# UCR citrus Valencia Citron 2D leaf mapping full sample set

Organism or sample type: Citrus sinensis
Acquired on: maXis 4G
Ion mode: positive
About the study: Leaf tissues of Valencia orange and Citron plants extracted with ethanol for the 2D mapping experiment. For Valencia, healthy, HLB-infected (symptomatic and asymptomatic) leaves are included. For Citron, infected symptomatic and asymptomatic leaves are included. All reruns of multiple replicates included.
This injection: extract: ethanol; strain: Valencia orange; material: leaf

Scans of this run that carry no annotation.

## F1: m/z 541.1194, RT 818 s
541.1201 100
538.1696 6
521.1299 6
505.1066 9
429.0808 5
371.1553 6
303.0563 6
301.0563 6
299.3098 7
167.0578 8

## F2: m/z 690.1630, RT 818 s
688.2073 100
687.1953 74
432.0893 68
431.0852 68
361.0266 48
357.0636 35
356.0704 46
240.0964 47
225.0413 64
150.0444 35

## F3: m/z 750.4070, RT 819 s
712.3812 15
711.3795 44
710.3820 42
709.3789 100
695.3524 6
694.3481 4
693.3469 11
471.1512 4
331.1468 4
219.0936 4

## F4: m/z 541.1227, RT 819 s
541.1191 100
538.5086 9
506.1031 13
505.1022 13
316.1552 9
301.0587 16
281.2968 9
252.8978 9
227.0860 10
194.9914 9

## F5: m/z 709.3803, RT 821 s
709.3826 100
707.1292 29
695.3724 23
653.3120 13
505.1958 17
487.1764 13
418.2599 13
331.1423 15
271.0906 17
125.0764 13

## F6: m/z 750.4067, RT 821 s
712.3827 15
711.3791 45
710.3833 41
709.3801 100
695.3514 4
694.3520 3
693.3499 7
487.1817 3
387.2091 2
331.1455 2

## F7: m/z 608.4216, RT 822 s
608.4209 100
606.4168 11
405.8996 8
345.9823 9
341.1128 8
330.1606 11
295.8899 10
226.0843 8
182.9994 11
107.9651 8

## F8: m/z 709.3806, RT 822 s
709.3829 100
693.3561 29
454.0939 11
419.0129 12
384.8584 10
362.1993 18
339.1437 12
231.9752 12
231.0709 10
219.0902 14

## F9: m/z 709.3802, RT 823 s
709.3735 100
705.1616 8
693.3493 9
489.1542 9
344.0343 10
318.0388 8
317.0389 13
219.0910 15
195.0154 8
191.1404 14

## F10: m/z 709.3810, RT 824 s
709.3827 100
706.1546 6
693.3470 8
505.1780 6
489.1560 5
387.1494 6
355.0775 8
271.0764 8
203.0677 6
190.8964 7

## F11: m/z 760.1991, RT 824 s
756.5290 36
429.0798 34
371.0993 39
355.0711 72
300.0595 30
299.0638 75
283.0299 37
227.0408 35
225.0420 100
223.0600 73

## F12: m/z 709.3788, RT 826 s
709.3831 100
705.4500 7
695.3672 16
693.3610 17
490.0488 6
407.1178 6
347.9639 9
337.9167 6
315.0551 6
219.0954 10

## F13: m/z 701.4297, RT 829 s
647.3755 6
646.3700 40
645.3680 100
372.0992 5
371.1006 15
355.0707 7
299.0613 5
297.0810 6
285.0092 9
223.0652 6

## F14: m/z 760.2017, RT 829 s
429.0888 22
371.0977 58
359.0311 23
355.0691 73
299.0608 100
285.0100 50
281.0477 23
266.9984 24
225.0438 73
223.0634 52

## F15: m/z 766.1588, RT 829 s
766.1572 100
371.0998 33
357.0780 30
301.0575 28
300.0589 32
299.0668 34
227.0397 36
225.0475 32
224.0620 26
91.0575 24

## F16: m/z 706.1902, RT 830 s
706.1891 100
646.3667 40
373.1007 16
372.1068 11
361.0335 12
357.0655 15
299.0617 12
285.0123 15
226.0443 10
224.0613 10

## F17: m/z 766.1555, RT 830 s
766.1609 100
374.1020 33
373.0952 41
372.1098 33
371.1018 44
355.0671 33
299.0589 45
285.0100 42
225.0430 50
223.0626 40

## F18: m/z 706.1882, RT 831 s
706.1882 100
646.3674 15
375.0992 9
374.1010 11
373.0951 17
372.1018 11
361.0293 8
301.0652 9
300.0592 8
286.0126 8

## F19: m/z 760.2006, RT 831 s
373.0910 49
372.1019 32
371.1035 100
355.0695 79
301.0587 33
299.0603 76
297.0809 46
285.0121 77
226.0449 33
225.0384 45

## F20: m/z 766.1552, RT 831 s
766.1562 100
707.1851 43
706.1898 44
705.1841 73
359.0252 34
357.0691 35
299.0710 30
285.0068 44
227.0406 56
225.0419 58

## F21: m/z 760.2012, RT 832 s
445.1204 21
373.0946 25
372.1052 27
371.1009 40
355.0645 62
301.0759 22
299.0612 100
281.0495 30
225.0412 67
223.0587 24

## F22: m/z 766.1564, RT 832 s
766.1675 100
373.0937 26
358.0629 19
357.0635 24
355.0707 27
301.0554 18
287.0042 19
229.0093 22
226.0388 28
207.0228 22

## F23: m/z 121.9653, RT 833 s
122.0717 6
121.9658 100
121.0780 2

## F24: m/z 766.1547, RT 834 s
766.1582 100
763.4906 17
374.1031 21
373.0978 21
372.0983 26
371.0962 19
300.0620 26
299.0402 19
287.0106 17
225.0410 18

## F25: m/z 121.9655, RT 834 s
121.9651 100
80.9399 6

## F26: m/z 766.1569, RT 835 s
766.1545 100
745.4911 10
374.0915 18
373.1073 22
372.0995 22
371.1002 19
357.0705 14
355.0678 35
227.0461 13
223.0566 20

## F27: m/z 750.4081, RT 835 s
712.3851 11
711.3790 50
710.3812 39
709.4402 7
709.3817 100
693.3435 26
487.1807 9
471.1503 7
387.2039 8
237.1028 7

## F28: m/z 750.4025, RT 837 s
711.3790 58
710.3787 22
709.3799 100
693.3535 18
520.9710 10
388.2141 10
331.1441 21
219.1771 11
219.0891 12
217.9461 10

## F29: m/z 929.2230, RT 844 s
929.2262 100
446.1135 9
445.1168 11
429.0858 15
373.1069 12
372.1020 14
371.1056 28
359.0355 9
356.0711 17
285.0165 10

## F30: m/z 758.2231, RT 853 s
758.2194 59
503.1072 44
429.0952 50
359.0346 37
300.0651 35
299.0598 100
239.0943 41
225.0418 47
207.0287 39
167.0549 50

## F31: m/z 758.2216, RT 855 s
758.2187 74
504.1089 23
503.1108 39
359.0288 47
300.0612 26
299.0620 100
239.0931 22
225.0417 35
167.0565 35
149.0436 40

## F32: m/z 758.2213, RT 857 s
758.2201 100
503.1059 65
429.0872 33
355.0697 27
300.0602 26
299.0595 92
239.0934 24
225.0437 24
167.0542 22
149.0446 22

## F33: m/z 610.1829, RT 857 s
610.1799 46
418.9938 20
356.0698 38
355.0690 100
344.9765 23
299.0605 57
285.0085 70
239.0952 44
221.0800 21
149.0427 22

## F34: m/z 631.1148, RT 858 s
631.1147 100
612.7499 7
561.5355 7
513.9377 6
462.9576 6
442.3557 8
305.1640 7
237.9819 5
217.9634 9
184.9824 8

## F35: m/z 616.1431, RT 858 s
616.1445 96
614.1816 42
613.1859 95
358.0702 99
357.0689 95
356.0696 100
301.0609 46
300.0605 44
287.0112 36
286.0091 38

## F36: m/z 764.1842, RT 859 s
761.2305 100
505.0981 47
504.1076 37
361.0242 54
359.0402 33
301.0623 66
300.0601 62
299.0651 82
225.0416 59
167.0576 33

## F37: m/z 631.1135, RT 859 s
631.1088 100
581.2250 5
559.5099 7
468.9845 5
413.8612 4
355.0765 9
300.3225 4
268.8592 4
239.0971 12
235.9719 4

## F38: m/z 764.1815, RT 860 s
764.1743 100
761.2148 49
506.1126 30
360.0197 35
359.0305 40
303.0644 29
301.0670 33
299.0599 43
227.0449 32
149.0396 35

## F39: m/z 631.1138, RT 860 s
631.1165 100
536.9402 8
513.2794 6
490.0408 5
302.0735 6
290.9174 5
263.1193 5
242.0877 6
173.9835 4
87.9764 4

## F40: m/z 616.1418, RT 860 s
616.1404 100
614.1846 36
613.1850 60
358.0657 47
357.0682 64
356.0692 36
301.0600 33
287.0081 33
241.0930 26
239.0944 25

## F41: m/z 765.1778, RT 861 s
765.1825 61
763.1757 100
762.2287 15
761.2184 17
507.1008 14
505.0942 12
431.0845 11
300.0590 21
235.0668 21
227.0359 11

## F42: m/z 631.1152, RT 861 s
631.1128 100
627.5292 2
611.1889 8
610.1868 16
458.8510 2
357.0719 3
355.0691 3
322.9046 2
237.9801 2
195.9927 3

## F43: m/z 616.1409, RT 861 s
616.1376 51
613.1840 74
358.0672 69
357.0703 100
356.0704 43
302.0580 31
301.0591 48
287.0074 43
285.0097 34
167.0559 36

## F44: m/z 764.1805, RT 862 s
764.1799 100
761.2238 62
760.2200 32
361.0323 35
360.0261 49
344.9725 38
300.0598 44
299.0645 58
287.0097 39
239.0958 33

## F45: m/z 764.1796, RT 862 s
764.1752 100
762.2073 18
761.2205 59
760.2225 21
506.1088 16
505.0962 24
361.0290 28
300.0642 20
299.0615 54
239.0931 32

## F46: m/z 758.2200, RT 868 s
758.2158 100
503.1004 37
360.0276 33
359.0326 65
355.0670 55
300.0617 34
299.0635 82
295.1002 26
285.0082 28
239.0933 45

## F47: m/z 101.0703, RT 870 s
101.0701 100
82.9410 7

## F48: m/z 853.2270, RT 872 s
853.2192 100
849.5976 14
783.4460 16
543.8624 13
319.9164 13
300.0685 15
243.0598 13
235.9579 23
227.0388 14
173.9834 12

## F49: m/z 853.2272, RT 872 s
853.2278 100
781.9967 10
735.8394 10
714.9190 10
671.8805 8
566.8932 8
534.8926 11
481.8915 8
373.1042 14
355.0679 12

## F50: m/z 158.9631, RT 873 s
90.9751 100

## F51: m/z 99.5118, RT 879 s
98.0059 30
97.0084 100
92.9449 6
89.0019 18
88.0037 39
80.9306 4
78.9988 9

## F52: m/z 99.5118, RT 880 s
98.0063 29
97.0092 100
92.9471 1
92.0060 1
89.0017 17
88.0544 1
88.0036 26
83.9967 2
78.9993 6
74.9355 5

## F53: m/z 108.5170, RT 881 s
107.0127 16
106.0127 25
100.0051 19
99.0063 11
98.0126 100
97.0070 25
94.0113 10
89.9522 9
89.0123 9
82.9265 11

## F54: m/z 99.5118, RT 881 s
98.0067 35
97.0868 2
97.0089 100
90.0044 2
89.0956 2
89.0198 2
89.0014 7
88.0040 46
84.9435 2
78.9981 5

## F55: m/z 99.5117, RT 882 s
98.0073 29
97.0088 100
96.0088 8
89.0610 2
89.0007 14
88.0036 45
87.0046 4
80.9312 2
79.9977 7
78.9983 3

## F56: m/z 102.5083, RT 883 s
100.0350 4
100.0050 4
99.0259 4
97.0279 58
91.9988 13
90.9998 4
88.0224 100
84.9585 8
81.9975 5
79.0173 18

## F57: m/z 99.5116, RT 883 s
97.0254 13
97.0089 100
96.0084 67
93.0011 5
91.0510 5
90.9491 6
89.0012 7
88.0051 38
87.0029 54
78.9974 9

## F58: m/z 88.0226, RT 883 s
86.5029 53
77.9960 100

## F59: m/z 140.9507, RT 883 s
140.9497 100
131.9731 6
131.9501 7
125.9615 5
118.9369 9
116.9855 5
108.9590 5
98.9743 19
90.9477 6
84.9387 7

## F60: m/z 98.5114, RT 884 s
97.0089 38
96.0084 100
95.0131 3
90.9454 3
88.0248 2
88.0049 11
87.0034 99
86.0828 3
86.0023 4
77.9977 15

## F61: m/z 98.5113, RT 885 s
97.0089 13
96.0083 60
90.9470 2
88.0038 6
87.0409 1
87.0029 100
86.0065 4
82.9977 1
77.9976 11
76.0172 1

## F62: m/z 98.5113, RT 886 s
97.0100 19
96.0079 89
95.9722 2
94.0236 3
90.9444 2
88.0230 6
88.0038 8
87.0032 100
77.9993 9
74.9366 2

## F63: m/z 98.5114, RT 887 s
97.0097 14
96.0090 89
88.9496 3
88.1163 3
88.0769 3
88.0027 13
87.0035 100
86.0056 3
77.9982 9
76.9986 3

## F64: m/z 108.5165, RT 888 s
106.0353 4
99.9475 3
97.0277 6
96.0077 60
95.0130 4
87.0029 100
86.0066 29
85.0077 4
82.9958 8
77.9933 4

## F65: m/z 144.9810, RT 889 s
144.9803 23
134.9711 5
133.9625 7
131.9608 15
123.9648 8
122.0173 11
121.9643 100
120.9804 7
102.9704 5
84.9583 39

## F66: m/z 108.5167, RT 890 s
106.0351 22
105.0141 11
99.0121 5
98.0120 5
97.0279 14
96.0086 94
95.0094 4
88.0217 11
87.0033 100
86.0075 7

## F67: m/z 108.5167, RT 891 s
106.0327 24
105.0156 14
98.0169 5
97.0285 8
96.0090 100
95.0105 18
90.9465 6
87.0038 81
86.0058 10
77.9980 9

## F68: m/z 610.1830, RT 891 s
610.1844 20
355.0730 100
344.9872 38
299.0595 73
286.0096 19
285.0061 61
240.0990 21
239.0960 63
167.0565 17
149.0437 32

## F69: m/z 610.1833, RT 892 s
610.1840 41
578.1174 24
419.0067 22
400.9897 29
373.0883 29
357.0671 23
355.0718 100
299.0628 67
285.0086 33
239.0960 36

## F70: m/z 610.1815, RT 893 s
610.1727 35
400.9848 21
356.0705 24
355.0694 100
300.0458 21
286.0141 19
285.0030 37
239.0927 64
221.0852 20
149.0437 19

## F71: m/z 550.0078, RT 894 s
527.4882 29
526.9971 100
507.5032 22
495.7439 19
491.7564 19
424.7841 25
356.9320 16
319.9491 17
133.9705 38
115.9558 37

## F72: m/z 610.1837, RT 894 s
610.1786 51
402.9691 23
400.9973 24
356.0779 46
355.0671 100
344.9753 35
285.0035 28
239.0930 52
167.0552 24
149.0466 25

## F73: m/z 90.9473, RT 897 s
90.9477 27
88.0019 6
87.0036 100
83.9985 4
81.9359 5
77.9975 16
76.9368 6

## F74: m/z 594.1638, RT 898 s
527.5187 13
509.7263 15
407.7682 15
357.0637 26
356.0717 55
355.0700 100
299.0674 19
239.0962 21
227.0406 12
225.0466 21

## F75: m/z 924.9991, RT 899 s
923.0118 22
922.0097 100
790.9927 4
789.9916 15
677.9752 14
565.9628 11
453.9468 5
321.9282 9
319.9343 4
247.9305 6

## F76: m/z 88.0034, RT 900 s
88.0046 69
77.9968 84
75.9234 100

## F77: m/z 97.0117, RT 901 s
97.0089 6
90.9415 3
88.0035 6
87.0321 5
87.0038 100
86.0066 19
77.9986 12
77.0005 6

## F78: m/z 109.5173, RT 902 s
99.9475 17
99.0103 4
97.0110 4
96.0112 29
90.9505 8
88.0061 9
87.0052 100
86.9839 3
86.0092 9
78.0018 7
